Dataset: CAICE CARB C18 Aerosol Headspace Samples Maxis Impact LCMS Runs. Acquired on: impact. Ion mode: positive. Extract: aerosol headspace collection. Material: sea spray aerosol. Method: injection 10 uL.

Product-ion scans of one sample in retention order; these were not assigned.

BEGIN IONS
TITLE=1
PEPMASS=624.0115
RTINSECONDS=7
477.991 54
540.005 126
558.014 52
622.029 999
END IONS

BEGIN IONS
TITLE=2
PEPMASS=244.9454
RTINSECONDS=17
46.066 145
95.876 129
98.975 300
100.985 110
101.007 310
102.008 134
102.974 114
104.989 119
106.965 136
119.016 122
124.024 181
140.988 110
143.018 396
144.020 153
145.012 117
161.031 191
161.963 131
162.028 122
164.035 126
164.921 999
179.038 165
202.931 112
END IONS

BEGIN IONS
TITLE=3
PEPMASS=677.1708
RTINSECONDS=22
103.042 314
127.040 654
182.035 492
255.020 329
263.057 502
274.072 366
293.067 329
335.080 324
344.091 507
344.331 335
345.158 387
353.094 617
423.087 329
426.123 523
434.122 999
506.139 376
506.154 549
515.139 706
585.104 350
587.685 376
596.180 439
596.670 450
END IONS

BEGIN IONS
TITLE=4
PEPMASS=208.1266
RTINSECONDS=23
77.977 96
102.009 93
104.066 86
119.081 121
121.086 358
124.035 204
124.067 86
126.042 93
126.084 85
130.067 85
132.083 97
137.121 100
141.967 91
146.094 784
147.103 118
148.112 238
150.099 137
160.089 94
164.107 999
165.111 143
190.121 525
193.108 99
END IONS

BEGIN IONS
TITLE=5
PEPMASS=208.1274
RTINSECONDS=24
91.058 107
106.065 175
108.965 109
120.082 175
121.090 236
122.096 157
132.010 107
132.082 192
138.094 159
144.080 151
146.097 999
146.119 157
147.099 166
148.112 360
149.005 107
164.107 935
165.115 183
167.021 168
190.122 264
191.129 116
192.102 118
193.115 203
END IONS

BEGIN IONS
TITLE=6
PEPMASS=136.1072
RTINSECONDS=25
91.054 94
93.071 99
94.062 59
106.064 408
120.081 776
121.088 999
122.094 227
134.097 216
END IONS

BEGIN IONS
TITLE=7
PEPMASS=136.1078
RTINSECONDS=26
106.064 250
120.080 711
121.088 999
122.091 125
134.096 149
END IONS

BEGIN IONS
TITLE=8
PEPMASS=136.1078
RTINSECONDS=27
91.053 43
106.065 176
107.068 43
120.081 390
121.087 999
122.094 90
134.097 177
END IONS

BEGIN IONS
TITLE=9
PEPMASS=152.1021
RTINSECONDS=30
95.042 331
99.930 366
106.065 766
107.979 380
108.080 999
109.002 380
109.085 865
110.095 450
114.947 612
120.023 443
123.079 331
123.094 324
124.079 359
131.010 422
132.965 429
133.014 415
134.096 802
135.031 359
135.098 394
135.924 345
137.084 415
148.992 359
END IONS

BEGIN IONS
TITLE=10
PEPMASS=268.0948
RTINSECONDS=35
98.049 53
109.058 84
110.060 54
114.078 48
119.034 78
132.963 57
135.027 112
136.062 999
137.065 189
139.077 54
149.948 55
152.057 531
153.054 82
155.005 76
166.944 58
168.979 49
176.900 49
193.019 48
208.952 62
208.980 59
209.959 88
226.968 78
END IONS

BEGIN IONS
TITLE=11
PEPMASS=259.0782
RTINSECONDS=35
98.974 999
100.991 134
114.949 130
116.987 328
119.016 136
132.960 204
132.978 166
142.095 136
143.064 132
151.055 136
155.009 185
155.971 222
156.979 134
157.976 150
158.999 208
175.019 180
175.041 160
175.064 134
177.010 132
183.046 213
196.989 141
219.073 141
END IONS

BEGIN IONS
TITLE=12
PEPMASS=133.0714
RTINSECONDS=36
45.064 119
61.898 132
66.908 135
89.898 100
92.048 999
93.049 228
98.975 138
104.054 145
106.064 206
113.023 122
113.101 151
114.956 87
118.050 325
120.079 260
131.004 87
131.054 125
END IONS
